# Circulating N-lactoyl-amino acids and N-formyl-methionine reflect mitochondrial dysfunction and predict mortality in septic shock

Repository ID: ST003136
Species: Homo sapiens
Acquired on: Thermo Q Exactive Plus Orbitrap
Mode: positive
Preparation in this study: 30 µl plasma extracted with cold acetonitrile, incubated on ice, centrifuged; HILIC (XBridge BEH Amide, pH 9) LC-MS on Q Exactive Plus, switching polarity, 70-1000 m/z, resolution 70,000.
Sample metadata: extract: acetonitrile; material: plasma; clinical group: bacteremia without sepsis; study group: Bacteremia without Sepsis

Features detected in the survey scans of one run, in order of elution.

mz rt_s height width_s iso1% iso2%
112.050 198 4.6e5 13 - -
418.222 198 1.8e5 5 - -
72.044 198 7.4e4 17 - -
86.071 199 3.4e5 12 - -
279.131 199 1.7e5 8 - -
96.922 199 1.1e5 13 - -
71.048 199 9.5e4 12 - -
330.227 200 2.1e5 12 - -
255.145 200 1.3e5 7 - -
79.228 200 8.9e4 7 - -
284.186 201 2.4e5 12 - -
127.123 201 2.0e5 4 - -
200.074 201 1.9e5 7 - -
113.406 201 1.4e5 5 - -
444.223 201 8.6e4 9 - -
427.325 201 6.2e4 10 - -
96.044 202 1.7e5 8 - -
207.059 204 1.0e5 21 - -
136.062 204 5.0e4 43 - -
421.147 204 4.2e4 9 - -
88.112 204 3.4e4 19 - -
312.130 205 4.4e5 10 11 -
240.071 205 3.1e5 22 - -
426.321 205 2.7e5 22 - -
272.186 205 1.9e5 10 - -
180.088 205 1.7e5 9 - -
133.050 205 1.2e5 6 - -
156.077 205 1.0e5 9 - -
152.057 205 5.9e4 9 - -
248.128 205 5.8e4 7 - -
107.049 205 5.6e4 19 - -
243.128 205 5.1e4 7 - -
285.124 205 4.8e4 14 - -
210.134 205 4.8e4 5 - -
547.305 205 4.3e4 9 - -
313.983 205 4.1e4 16 - -
160.133 206 6.4e5 10 11 -
223.096 206 4.8e5 10 16 -
114.128 206 3.3e5 9 - -
181.086 206 3.2e5 10 - -
122.096 206 1.9e5 15 - -
229.082 206 1.8e5 10 - -
181.061 206 1.7e5 11 - -
97.028 206 9.4e4 10 - -
117.070 206 7.9e4 17 - -
211.071 206 7.7e4 9 - -
157.061 206 7.6e4 9 - -
175.054 206 7.5e4 7 - -
205.034 206 7.5e4 20 - -
351.066 206 4.6e4 6 - -
110.060 206 3.7e4 11 - -
100.112 207 7.4e5 4 - -
120.011 207 1.4e5 26 - -
278.069 207 4.3e4 6 - -
116.107 209 7.8e5 5 - -
125.164 209 5.2e5 4 - -
257.149 209 3.3e5 11 13 -
139.050 209 2.4e5 10 - -
179.147 209 1.6e5 4 - -
176.128 209 1.4e5 4 - -
254.118 209 1.1e5 7 - -
259.092 209 9.4e4 9 - -
159.051 209 7.5e4 7 - -
122.024 209 6.7e4 9 - -
121.040 209 5.3e4 12 - -
127.098 209 4.5e4 5 - -
206.102 209 4.1e4 9 - -
140.034 209 4.1e4 7 - -
165.076 210 5.1e4 20 - -
174.149 210 3.3e4 12 - -
163.042 211 6.1e5 4 10 7
111.055 211 1.8e5 59 - -
176.092 211 6.5e4 11 - -
155.154 211 3.3e4 5 - -
205.122 212 3.8e5 16 18 -
377.146 212 2.0e5 9 17 -
149.071 212 9.3e4 14 - -
603.293 212 9.0e4 7 - -
420.550 212 7.1e4 16 - -
228.032 212 6.6e4 14 - -
99.044 212 6.2e4 9 - -
713.566 212 3.8e4 20 - -
558.051 212 3.8e4 17 - -
327.008 212 3.6e4 17 - -
147.080 212 3.4e4 11 - -
163.042 214 9.6e5 6 6 5
159.117 214 6.1e5 20 14 -
150.113 214 5.9e5 6 - -
126.066 214 3.7e5 6 - -
298.115 214 2.6e5 9 15 -
102.128 214 2.3e5 10 - -
133.032 214 2.1e5 9 - -
154.072 214 2.1e5 9 - -
498.323 214 2.0e5 6 31 -
537.366 214 1.8e5 5 - -
258.170 214 1.8e5 10 - -
285.027 214 1.1e5 9 - -
207.049 214 9.8e4 9 - -
515.349 214 9.3e4 5 - -
480.312 214 7.5e4 5 - -
